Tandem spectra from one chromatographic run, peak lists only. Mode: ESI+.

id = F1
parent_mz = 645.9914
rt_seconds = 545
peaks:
115.111 [453] 117.091 [247] 173.153 [876] 231.195 [271] 233.175 [253] 251.164 [159] 289.235 [188] 309.205 [206] 367.768 [171] 405.319 [235]
626.976 [176] 637.437 [653] 637.943 [517] 640.995 [1000] 641.491 [376] 641.947 [482] 641.993 [212] 642.450 [882] 642.829 [200] 642.946 [306]
643.467 [247] 643.504 [194] 644.150 [288]

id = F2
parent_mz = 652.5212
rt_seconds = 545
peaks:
115.114 [25] 116.115 [20] 117.091 [46] 173.153 [47] 175.130 [24] 337.102 [23] 338.107 [30] 394.811 [19] 429.346 [19] 496.853 [18]
528.414 [20] 626.974 [66] 627.484 [22] 640.992 [66] 641.488 [57] 641.995 [41] 648.437 [21] 648.930 [76] 649.133 [26] 649.440 [92]
649.507 [1000] 649.789 [21] 649.933 [49] 650.007 [800] 650.510 [319] 650.775 [21] 650.945 [19] 651.007 [111]

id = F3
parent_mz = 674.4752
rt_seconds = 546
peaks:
213.113 [75] 217.181 [87] 219.175 [87] 233.169 [75] 267.967 [75] 284.819 [98] 298.739 [83] 337.106 [181] 345.181 [79] 365.138 [181]
367.143 [87] 371.261 [83] 388.780 [83] 626.964 [79] 640.344 [83] 640.449 [1000] 640.942 [453] 641.447 [398] 642.447 [98] 649.873 [87]
654.924 [110] 663.507 [79] 664.470 [87] 671.496 [193] 671.685 [83] 671.987 [83] 672.375 [83] 674.481 [150]

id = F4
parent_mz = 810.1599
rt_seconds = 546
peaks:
115.113 [1000] 117.090 [985] 135.122 [314] 145.124 [386] 173.153 [600] 174.163 [414] 175.132 [543] 185.134 [329] 231.194 [686] 233.173 [586]
234.182 [314] 238.233 [300] 284.266 [371] 289.235 [314] 408.280 [314] 640.445 [800] 640.956 [486] 641.441 [314] 694.825 [357] 725.425 [357]
795.555 [457] 801.098 [543] 802.237 [314] 804.589 [486] 807.976 [314]

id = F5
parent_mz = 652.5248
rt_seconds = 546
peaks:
115.110 [37] 117.093 [20] 159.133 [25] 173.153 [73] 175.130 [23] 231.198 [22] 269.721 [24] 290.249 [23] 291.216 [20] 298.740 [29]
337.104 [62] 338.106 [26] 347.285 [27] 429.293 [18] 626.968 [38] 627.478 [43] 640.924 [19] 641.000 [30] 641.499 [59] 648.933 [142]
649.431 [82] 649.506 [967] 649.936 [63] 650.007 [1000] 650.454 [19] 650.509 [508] 650.923 [19] 651.011 [105]

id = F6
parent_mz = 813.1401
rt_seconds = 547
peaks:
115.076 [118] 117.092 [150] 173.155 [167] 175.136 [90] 231.195 [98] 232.203 [47] 233.172 [55] 243.177 [47] 299.244 [45] 325.150 [47]
347.275 [47] 601.418 [75] 640.451 [86] 640.959 [56] 679.459 [53] 681.500 [49] 724.917 [47] 792.628 [51] 801.117 [71] 801.606 [56]
802.330 [68] 804.074 [49] 809.073 [85] 809.616 [639] 810.116 [1000] 810.617 [705] 811.119 [365] 811.630 [47]

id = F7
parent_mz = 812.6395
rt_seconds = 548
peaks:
99.081 [36] 115.111 [42] 116.115 [23] 117.091 [87] 118.094 [23] 173.152 [143] 185.135 [27] 231.193 [45] 233.176 [23] 289.233 [26]
298.740 [29] 349.261 [32] 429.281 [23] 640.448 [35] 640.935 [23] 641.455 [26] 641.950 [26] 682.920 [31] 802.097 [30] 803.576 [27]
804.075 [26] 809.613 [632] 809.841 [25] 809.946 [26] 810.115 [1000] 810.616 [409] 810.832 [46] 811.119 [193]

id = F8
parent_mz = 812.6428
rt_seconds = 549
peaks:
101.096 [18] 115.112 [127] 117.090 [118] 173.153 [155] 174.155 [28] 175.134 [40] 215.163 [18] 231.195 [69] 233.174 [55] 311.219 [20]
349.254 [20] 387.272 [20] 405.324 [18] 429.281 [24] 430.287 [23] 640.456 [20] 775.568 [19] 801.101 [42] 802.109 [30] 808.224 [19]
809.615 [897] 810.116 [1000] 810.249 [23] 810.616 [496] 811.122 [179]

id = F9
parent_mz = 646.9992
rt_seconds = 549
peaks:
115.113 [434] 117.091 [200] 157.121 [136] 159.143 [91] 173.154 [1000] 175.134 [193] 183.067 [109] 199.156 [91] 231.196 [275] 232.194 [185]
233.171 [249] 251.166 [162] 280.186 [147] 280.697 [113] 289.236 [226] 291.217 [230] 298.732 [109] 337.101 [102] 347.280 [151] 367.253 [91]
405.318 [189] 463.364 [170] 483.888 [102] 504.304 [94] 521.414 [136] 634.862 [98] 641.001 [223] 641.489 [166]

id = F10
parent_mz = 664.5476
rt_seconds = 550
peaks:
115.112 [533] 117.095 [1000] 173.154 [666] 184.893 [467] 215.064 [467] 223.885 [444] 234.180 [511] 261.199 [511] 276.899 [444] 325.200 [444]
357.286 [578] 362.264 [556] 378.091 [467] 447.281 [444] 451.901 [489] 458.326 [489] 485.862 [444] 495.821 [489] 543.376 [444] 564.417 [511]
626.330 [444] 656.002 [622] 656.506 [666] 656.917 [444] 657.008 [867] 658.467 [444] 659.023 [444] 662.500 [444]

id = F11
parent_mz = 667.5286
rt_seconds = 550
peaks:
115.110 [206] 117.089 [86] 158.965 [82] 159.138 [109] 173.155 [172] 184.890 [82] 212.179 [97] 231.200 [90] 243.174 [90] 267.180 [94]
270.221 [165] 272.711 [94] 325.203 [90] 365.138 [90] 415.940 [105] 559.412 [90] 648.996 [90] 656.001 [86] 656.500 [288] 658.470 [247]
658.985 [139] 659.477 [131] 664.512 [1000] 665.010 [686] 665.134 [112] 665.510 [569] 665.798 [157] 666.021 [206]

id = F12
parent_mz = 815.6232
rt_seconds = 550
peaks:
115.112 [145] 117.089 [62] 173.154 [116] 231.192 [111] 253.212 [40] 337.098 [45] 365.132 [44] 371.240 [36] 429.285 [47] 430.289 [40]
543.406 [40] 561.388 [44] 570.441 [41] 619.426 [38] 727.745 [37] 775.963 [36] 803.578 [48] 805.085 [49] 811.118 [77] 811.619 [134]
812.093 [1000] 812.241 [44] 812.592 [986] 812.693 [75] 812.951 [38] 813.096 [674] 813.597 [308] 814.101 [134]

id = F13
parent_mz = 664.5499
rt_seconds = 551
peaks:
115.112 [403] 117.088 [428] 173.154 [403] 175.134 [516] 192.943 [323] 231.195 [274] 233.176 [282] 269.721 [315] 270.218 [226] 284.822 [210]
308.860 [202] 365.136 [379] 497.829 [290] 543.371 [282] 581.826 [210] 655.994 [1000] 656.179 [210] 656.497 [912] 657.001 [323] 658.478 [541]
658.968 [282] 661.827 [387]

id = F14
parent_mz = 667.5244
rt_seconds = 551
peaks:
115.111 [147] 117.094 [92] 117.120 [99] 118.094 [99] 162.907 [77] 173.153 [110] 199.170 [103] 214.160 [77] 231.194 [77] 233.171 [143]
243.178 [92] 316.921 [88] 352.167 [84] 365.134 [117] 371.245 [81] 429.285 [114] 625.429 [88] 649.376 [92] 655.995 [268] 656.501 [337]
656.997 [440] 664.509 [1000] 664.652 [106] 664.946 [95] 665.014 [773] 665.265 [114] 665.511 [832] 666.011 [183]

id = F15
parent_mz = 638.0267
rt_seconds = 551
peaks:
115.112 [79] 117.091 [71] 159.137 [25] 173.153 [108] 175.132 [33] 214.157 [27] 231.195 [85] 233.173 [88] 243.178 [39] 269.720 [52]
270.219 [26] 272.197 [46] 289.236 [22] 298.738 [73] 330.239 [35] 356.785 [21] 429.287 [26] 543.391 [22] 626.977 [125] 627.478 [149]
627.976 [85] 628.477 [23] 629.457 [76] 629.957 [24] 630.452 [33] 635.491 [1000] 635.991 [828] 636.494 [460]

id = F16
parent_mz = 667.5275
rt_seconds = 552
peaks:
115.112 [95] 117.091 [74] 123.871 [27] 157.122 [30] 173.153 [126] 174.155 [31] 175.133 [40] 231.193 [81] 233.174 [60] 269.717 [50]
299.244 [31] 357.294 [30] 365.133 [36] 371.237 [34] 429.278 [29] 656.000 [107] 656.496 [198] 656.997 [100] 658.477 [43] 658.977 [72]
659.476 [39] 664.510 [926] 665.013 [1000] 665.160 [44] 665.514 [440] 666.013 [387]

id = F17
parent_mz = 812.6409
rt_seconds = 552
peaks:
115.075 [17] 115.111 [105] 117.091 [83] 173.153 [171] 174.157 [34] 175.132 [29] 185.134 [24] 231.195 [72] 232.202 [19] 233.176 [57]
270.221 [15] 289.237 [17] 291.211 [20] 298.743 [23] 299.243 [14] 357.278 [14] 371.237 [15] 801.096 [14] 801.614 [26] 802.109 [29]
809.615 [954] 810.116 [1000] 810.344 [15] 810.512 [14] 810.617 [429] 811.117 [234]

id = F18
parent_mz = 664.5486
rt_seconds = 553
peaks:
115.075 [94] 115.113 [577] 117.091 [324] 173.153 [621] 174.156 [152] 175.135 [227] 231.195 [203] 233.175 [186] 269.720 [283] 270.216 [99]
291.212 [106] 298.739 [150] 309.225 [97] 327.757 [109] 328.262 [97] 356.785 [106] 369.252 [147] 429.280 [126] 502.381 [114] 655.994 [1000]
656.500 [829] 657.001 [256] 658.008 [133] 658.473 [121] 658.976 [167] 659.477 [109] 661.829 [121]

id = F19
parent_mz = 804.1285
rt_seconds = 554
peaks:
107.964 [79] 115.110 [243] 117.091 [158] 173.154 [592] 174.157 [123] 175.131 [126] 231.195 [287] 233.174 [267] 289.240 [144] 290.729 [82]
298.738 [97] 299.238 [111] 301.218 [76] 327.760 [91] 328.258 [144] 348.278 [103] 356.778 [135] 394.806 [91] 405.312 [106] 417.295 [129]
472.878 [85] 480.403 [79] 482.363 [91] 498.401 [85] 801.100 [1000] 801.606 [751] 802.102 [290] 802.604 [243]

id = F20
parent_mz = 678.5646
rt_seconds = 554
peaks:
115.111 [205] 117.092 [135] 173.152 [130] 215.149 [130] 231.194 [140] 233.192 [120] 252.164 [140] 264.264 [120] 298.739 [150] 337.104 [620]
338.115 [135] 365.137 [1000] 366.144 [315] 367.158 [125] 571.738 [120] 658.894 [125] 664.460 [160] 666.458 [215] 670.008 [240] 674.347 [125]
674.980 [555] 675.479 [600] 675.581 [165] 675.869 [125] 675.979 [435] 676.057 [120] 676.481 [190] 676.656 [225]

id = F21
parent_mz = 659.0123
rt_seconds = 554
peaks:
115.111 [238] 117.092 [347] 159.136 [102] 173.153 [685] 174.157 [252] 175.132 [155] 214.154 [175] 231.193 [296] 233.173 [211] 241.200 [279]
251.186 [99] 269.722 [228] 272.197 [104] 289.238 [216] 291.215 [112] 298.739 [160] 301.218 [148] 327.754 [172] 328.261 [107] 347.281 [109]
356.782 [163] 385.797 [102] 485.343 [104] 530.903 [104] 656.000 [857] 656.499 [1000] 657.001 [323] 657.500 [223]

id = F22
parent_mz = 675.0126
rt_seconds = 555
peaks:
115.074 [279] 115.111 [256] 159.143 [302] 165.928 [267] 173.149 [500] 174.158 [279] 259.909 [256] 277.923 [256] 309.235 [302] 320.997 [256]
337.109 [256] 348.280 [244] 365.135 [883] 367.741 [291] 369.260 [360] 466.244 [291] 496.322 [279] 663.513 [326] 667.479 [302] 667.981 [326]
669.003 [291] 670.013 [256] 670.514 [326] 671.475 [1000] 671.972 [291] 672.484 [628] 672.526 [337] 672.892 [279]

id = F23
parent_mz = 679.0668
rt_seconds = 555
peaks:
115.113 [172] 117.091 [252] 173.153 [223] 175.126 [160] 233.172 [101] 337.101 [113] 338.108 [177] 365.136 [979] 366.140 [319] 438.279 [113]
446.264 [168] 633.396 [122] 658.503 [97] 663.666 [97] 666.959 [105] 670.023 [139] 670.507 [244] 671.011 [109] 675.476 [672] 675.764 [139]
675.980 [643] 676.481 [332] 676.982 [147] 677.449 [1000]

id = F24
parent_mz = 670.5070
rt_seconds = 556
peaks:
115.111 [46] 173.153 [67] 175.130 [11] 185.134 [17] 214.156 [20] 231.195 [29] 243.174 [27] 272.197 [19] 289.237 [11] 301.720 [14]
311.219 [16] 330.237 [14] 359.267 [11] 369.261 [13] 371.238 [25] 429.283 [14] 445.318 [13] 447.298 [16] 503.359 [11] 601.424 [16]
658.476 [37] 658.978 [42] 659.483 [19] 666.990 [873] 667.491 [1000] 667.992 [539] 668.493 [221] 668.991 [54]

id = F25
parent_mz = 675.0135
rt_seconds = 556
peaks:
115.111 [552] 173.154 [517] 231.194 [724] 233.175 [334] 251.160 [288] 337.102 [1000] 365.135 [724] 396.270 [264] 463.261 [310] 501.313 [310]
640.456 [334] 660.660 [380] 666.467 [391] 666.964 [460] 668.202 [276] 669.799 [299] 669.996 [264] 670.485 [288] 670.976 [736] 671.470 [621]
671.983 [425]

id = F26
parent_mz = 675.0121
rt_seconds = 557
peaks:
115.111 [681] 117.090 [690] 173.152 [750] 189.156 [233] 231.195 [526] 233.171 [267] 264.270 [207] 284.813 [233] 308.251 [216] 309.208 [241]
328.752 [207] 337.107 [431] 365.132 [664] 497.381 [233] 656.491 [207] 656.764 [216] 666.462 [276] 667.469 [354] 670.011 [543] 670.463 [319]
670.967 [733] 671.480 [1000] 671.977 [474]

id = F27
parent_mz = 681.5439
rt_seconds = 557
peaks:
115.111 [81] 117.090 [39] 118.096 [36] 173.155 [49] 231.193 [40] 254.714 [28] 289.238 [31] 290.245 [26] 337.106 [110] 365.134 [120]
365.776 [27] 366.145 [38] 399.315 [26] 457.859 [26] 515.907 [28] 656.498 [40] 670.016 [99] 670.516 [33] 671.014 [32] 677.451 [52]
677.948 [98] 678.455 [158] 678.527 [853] 678.952 [37] 679.028 [1000] 679.328 [31] 679.527 [526] 680.028 [151]

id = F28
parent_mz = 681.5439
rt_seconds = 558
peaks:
115.111 [33] 117.090 [58] 173.154 [106] 174.154 [29] 175.133 [27] 231.198 [46] 289.236 [31] 337.102 [43] 338.119 [25] 347.286 [19]
365.137 [90] 366.134 [21] 539.425 [19] 656.490 [31] 670.008 [55] 670.459 [19] 670.512 [44] 671.022 [31] 677.442 [29] 677.958 [129]
678.454 [120] 678.526 [1000] 678.957 [46] 679.029 [796] 679.383 [19] 679.532 [389] 679.958 [24] 680.031 [166]

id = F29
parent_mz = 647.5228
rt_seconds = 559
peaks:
115.077 [66] 115.113 [175] 116.117 [175] 117.091 [216] 173.154 [1000] 174.157 [141] 175.134 [216] 175.192 [83] 215.164 [69] 231.159 [66]
231.195 [279] 232.197 [66] 233.174 [224] 262.199 [69] 289.199 [126] 289.237 [204] 290.223 [109] 291.217 [284] 347.279 [89] 349.255 [164]
350.263 [78] 443.793 [66] 450.318 [63] 465.337 [78] 523.386 [167] 581.418 [92] 639.459 [98] 645.507 [69]

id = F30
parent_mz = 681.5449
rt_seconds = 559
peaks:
115.112 [68] 117.093 [51] 173.153 [95] 231.192 [30] 233.176 [46] 314.240 [23] 337.102 [62] 338.109 [25] 339.112 [25] 341.772 [23]
365.135 [192] 655.995 [28] 656.500 [44] 658.478 [29] 670.012 [52] 670.512 [60] 671.022 [37] 675.860 [23] 677.449 [27] 677.955 [150]
678.453 [149] 678.526 [1000] 678.691 [27] 678.954 [72] 679.028 [884] 679.531 [507] 679.961 [30] 680.031 [138]

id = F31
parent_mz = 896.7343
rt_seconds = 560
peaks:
88.895 [208] 115.076 [228] 115.112 [643] 117.093 [386] 145.123 [228] 173.154 [337] 175.133 [277] 185.136 [257] 187.152 [208] 214.156 [247]
291.212 [247] 309.227 [218] 354.836 [208] 422.825 [228] 486.686 [307] 669.470 [406] 670.472 [337] 698.498 [238] 750.446 [247] 812.078 [366]
812.594 [505] 813.097 [287] 813.596 [337] 813.671 [247] 814.570 [1000] 815.070 [911] 815.576 [564] 893.512 [337]

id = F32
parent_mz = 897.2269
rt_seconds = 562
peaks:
115.110 [593] 116.119 [231] 117.092 [440] 123.940 [231] 173.155 [890] 175.135 [307] 235.183 [264] 253.225 [242] 267.164 [253] 289.239 [440]
291.219 [637] 292.222 [231] 423.324 [418] 445.311 [307] 494.954 [231] 669.970 [264] 670.480 [297] 778.702 [242] 806.999 [264] 812.100 [407]
812.598 [670] 814.573 [1000] 815.076 [494] 815.572 [352] 815.588 [395] 816.083 [429] 894.636 [363] 895.680 [253]

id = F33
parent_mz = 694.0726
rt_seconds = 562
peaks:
115.076 [926] 115.111 [815] 117.092 [963] 141.115 [741] 157.121 [815] 173.153 [778] 231.196 [630] 249.082 [704] 259.172 [778] 261.887 [741]
290.257 [889] 299.241 [889] 328.752 [778] 357.282 [778] 405.317 [1000] 467.304 [778] 526.227 [704] 530.784 [704] 559.892 [704] 652.659 [778]
656.002 [889] 657.014 [704] 667.703 [1000] 669.457 [778] 669.955 [778] 676.646 [704] 690.505 [741] 692.432 [593]

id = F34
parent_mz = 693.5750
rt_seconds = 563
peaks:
115.110 [1000] 117.091 [1000] 159.137 [555] 173.155 [857] 175.130 [413] 233.192 [333] 280.263 [365] 290.728 [381] 291.220 [413] 298.739 [540]
311.294 [333] 337.108 [508] 356.782 [492] 415.344 [365] 598.971 [397] 616.656 [365] 674.068 [349] 685.015 [730] 685.159 [365] 685.519 [651]
686.032 [349] 686.491 [365] 687.499 [572] 691.023 [381] 691.479 [540] 691.520 [587]

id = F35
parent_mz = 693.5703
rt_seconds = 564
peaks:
115.111 [637] 117.089 [231] 173.154 [500] 174.156 [302] 175.034 [176] 175.134 [302] 175.156 [192] 176.140 [132] 231.197 [286] 233.212 [143]
272.707 [154] 347.278 [440] 357.297 [154] 360.854 [231] 372.246 [159] 414.822 [137] 593.786 [148] 621.374 [143] 685.023 [1000] 685.518 [566]
686.016 [341] 688.006 [269] 688.496 [203] 691.519 [165]

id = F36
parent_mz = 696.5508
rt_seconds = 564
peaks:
115.112 [55] 116.113 [41] 117.090 [50] 173.154 [111] 174.156 [53] 175.132 [71] 231.196 [76] 234.178 [35] 269.717 [41] 328.251 [27]
349.260 [28] 429.295 [30] 487.325 [36] 530.803 [33] 544.401 [30] 676.647 [31] 685.015 [98] 685.524 [54] 686.021 [68] 688.475 [50]
693.533 [1000] 694.034 [924] 694.535 [426] 695.034 [196]

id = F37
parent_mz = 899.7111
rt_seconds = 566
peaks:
115.072 [47] 115.114 [80] 116.113 [74] 117.089 [188] 173.154 [176] 174.154 [72] 175.133 [110] 185.131 [45] 231.194 [108] 233.175 [74]
277.926 [51] 291.215 [59] 311.224 [43] 356.783 [49] 364.785 [43] 429.284 [65] 505.130 [47] 559.407 [43] 814.578 [125] 815.057 [45]
890.632 [65] 896.678 [851] 896.967 [53] 897.089 [45] 897.179 [1000] 897.281 [92] 897.681 [505] 898.183 [292]

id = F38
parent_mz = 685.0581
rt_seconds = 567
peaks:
115.112 [511] 117.091 [422] 159.138 [184] 173.153 [1000] 175.134 [188] 231.197 [641] 232.199 [170] 269.721 [390] 270.226 [283] 272.195 [215]
289.235 [238] 291.213 [161] 298.744 [265] 299.244 [184] 301.219 [179] 327.761 [148] 328.258 [265] 330.242 [309] 336.772 [188] 357.286 [166]
359.253 [184] 365.137 [152] 385.802 [206] 407.299 [170] 682.528 [152] 682.838 [193] 683.167 [215] 683.512 [161]

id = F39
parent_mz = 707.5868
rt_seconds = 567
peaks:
107.966 [82] 117.087 [257] 157.133 [90] 173.155 [249] 192.154 [94] 227.200 [86] 233.175 [150] 283.265 [129] 289.252 [82] 296.896 [107]
365.136 [1000] 366.138 [292] 370.828 [90] 484.333 [99] 525.027 [86] 537.953 [86] 665.151 [86] 685.002 [86] 696.487 [99] 700.547 [103]
703.831 [86] 703.990 [395] 704.502 [348] 704.993 [150] 705.367 [99] 705.466 [99] 705.506 [94] 705.812 [86]

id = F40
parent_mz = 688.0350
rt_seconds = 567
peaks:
115.111 [277] 117.090 [235] 173.153 [583] 175.133 [110] 197.085 [83] 231.194 [292] 233.177 [226] 243.179 [83] 269.722 [315] 270.220 [95]
272.199 [113] 289.237 [110] 291.209 [179] 298.739 [116] 299.240 [128] 327.759 [271] 347.279 [140] 349.264 [104] 356.780 [131] 366.289 [110]
385.806 [83] 598.450 [80] 685.020 [1000] 685.340 [86] 685.517 [518] 686.017 [333] 686.428 [92] 686.525 [381]

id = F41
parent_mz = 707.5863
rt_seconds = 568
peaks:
115.111 [268] 117.091 [161] 173.152 [315] 175.136 [524] 184.879 [143] 207.130 [155] 233.178 [137] 252.267 [143] 271.222 [131] 359.254 [131]
365.138 [1000] 366.140 [529] 412.654 [137] 515.446 [131] 539.828 [137] 551.327 [137] 660.069 [131] 685.530 [268] 699.034 [137] 700.029 [202]
703.751 [143] 703.852 [143] 703.995 [619] 704.173 [143] 704.496 [803] 704.997 [791] 705.474 [149] 705.992 [363]

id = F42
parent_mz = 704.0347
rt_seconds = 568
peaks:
115.109 [331] 117.088 [158] 173.152 [256] 174.158 [150] 203.160 [203] 310.217 [195] 357.079 [173] 365.137 [1000] 366.139 [165] 366.925 [150]
427.773 [158] 498.880 [150] 695.469 [278] 695.970 [233] 696.870 [173] 699.540 [256] 699.989 [632] 700.489 [805] 700.860 [338] 701.000 [316]
701.504 [165] 702.179 [263] 702.470 [165] 702.533 [188]

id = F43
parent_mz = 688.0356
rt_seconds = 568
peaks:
115.112 [369] 117.091 [185] 118.094 [63] 173.153 [552] 174.155 [111] 175.134 [96] 214.155 [83] 231.196 [257] 232.196 [74] 233.174 [252]
234.175 [147] 243.173 [121] 269.718 [280] 270.715 [57] 272.193 [150] 289.239 [143] 298.739 [251] 299.243 [95] 327.760 [149] 330.250 [63]
347.277 [89] 356.784 [216] 385.801 [61] 446.815 [64] 685.015 [1000] 685.519 [853] 686.021 [377] 686.512 [188]

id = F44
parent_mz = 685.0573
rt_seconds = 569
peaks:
115.112 [234] 116.115 [85] 117.091 [237] 173.153 [1000] 174.158 [70] 175.132 [126] 231.196 [395] 233.173 [257] 234.176 [69] 243.175 [91]
250.201 [76] 269.719 [391] 270.217 [115] 272.199 [134] 272.698 [89] 289.238 [115] 291.220 [75] 298.741 [306] 299.242 [75] 301.219 [68]
309.227 [80] 327.761 [236] 347.280 [69] 356.781 [185] 385.802 [82] 414.827 [65] 472.867 [82] 656.483 [73]

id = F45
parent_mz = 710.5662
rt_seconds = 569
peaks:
115.111 [105] 117.092 [32] 173.155 [51] 175.133 [26] 233.179 [49] 269.871 [27] 365.137 [92] 366.137 [82] 415.802 [29] 438.985 [27]
463.356 [33] 539.751 [27] 687.022 [34] 699.019 [34] 699.542 [36] 700.038 [34] 704.773 [28] 705.311 [33] 706.472 [87] 706.730 [27]
706.968 [96] 707.469 [180] 707.545 [1000] 707.983 [69] 708.049 [847] 708.400 [38] 708.550 [501] 709.049 [146]

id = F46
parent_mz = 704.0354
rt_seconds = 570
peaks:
115.112 [289] 117.091 [187] 159.136 [171] 173.154 [460] 175.132 [225] 231.192 [251] 233.175 [251] 365.133 [1000] 366.138 [166] 408.823 [219]
462.303 [155] 685.032 [171] 691.418 [144] 695.487 [257] 695.977 [155] 696.493 [187] 699.029 [209] 699.488 [203] 699.990 [867] 700.494 [562]
700.996 [235] 701.488 [198] 701.527 [273]

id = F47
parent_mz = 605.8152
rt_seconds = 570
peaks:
117.091 [822] 173.153 [366] 174.157 [311] 175.131 [433] 214.154 [311] 232.208 [311] 233.177 [611] 269.723 [700] 298.741 [533] 327.761 [444]
330.233 [289] 342.264 [311] 349.247 [400] 366.298 [289] 398.978 [300] 505.336 [300] 597.954 [422] 598.115 [633] 598.453 [455] 598.785 [822]
599.455 [300] 599.773 [744] 600.102 [689] 600.441 [1000] 601.108 [278] 601.426 [500] 603.798 [467] 604.131 [789]

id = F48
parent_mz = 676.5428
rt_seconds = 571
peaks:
115.075 [143] 117.091 [412] 137.105 [102] 159.138 [229] 173.116 [135] 173.154 [596] 174.161 [310] 175.132 [241] 231.195 [1000] 232.200 [131]
233.176 [229] 280.263 [122] 289.200 [135] 289.238 [122] 291.217 [237] 321.265 [118] 328.244 [131] 337.101 [396] 338.103 [188] 349.257 [208]
350.256 [159] 365.134 [825] 366.138 [122] 394.404 [143] 407.303 [139] 465.350 [131] 495.255 [122] 523.369 [106]

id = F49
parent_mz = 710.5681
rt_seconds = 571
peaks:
115.110 [34] 173.153 [53] 175.136 [28] 231.198 [31] 289.237 [28] 337.103 [29] 347.275 [27] 365.137 [112] 366.140 [45] 610.426 [27]
652.040 [23] 685.022 [60] 685.513 [43] 686.010 [21] 699.038 [42] 699.540 [26] 706.473 [50] 706.976 [173] 707.474 [111] 707.548 [1000]
707.826 [28] 707.978 [140] 708.050 [819] 708.484 [36] 708.552 [447] 708.785 [24] 708.968 [25] 709.051 [237]

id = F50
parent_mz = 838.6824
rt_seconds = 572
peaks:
101.056 [424] 101.098 [742] 115.111 [712] 117.089 [894] 173.152 [909] 175.137 [318] 231.194 [1000] 233.170 [485] 235.162 [409] 337.114 [424]
467.815 [333] 482.410 [318] 505.836 [333] 602.416 [333] 696.503 [470] 698.482 [485] 698.999 [758] 699.502 [485] 706.468 [364] 741.470 [318]
756.536 [349] 830.643 [500] 833.130 [318] 833.182 [318] 836.645 [379] 836.947 [621]

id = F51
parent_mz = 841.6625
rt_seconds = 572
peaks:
97.099 [75] 101.100 [87] 115.110 [143] 117.093 [137] 141.115 [78] 173.153 [156] 174.160 [156] 175.130 [131] 214.156 [69] 231.194 [106]
233.173 [187] 301.228 [72] 327.764 [78] 343.336 [69] 359.201 [78] 371.247 [75] 487.319 [112] 698.479 [75] 698.530 [93] 698.987 [106]
699.482 [146] 793.265 [75] 837.848 [75] 838.633 [816] 839.135 [779] 839.264 [109] 839.638 [1000] 840.138 [131]

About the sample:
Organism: Homo sapiens
Acquired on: maXis
Material: skin swab
Study: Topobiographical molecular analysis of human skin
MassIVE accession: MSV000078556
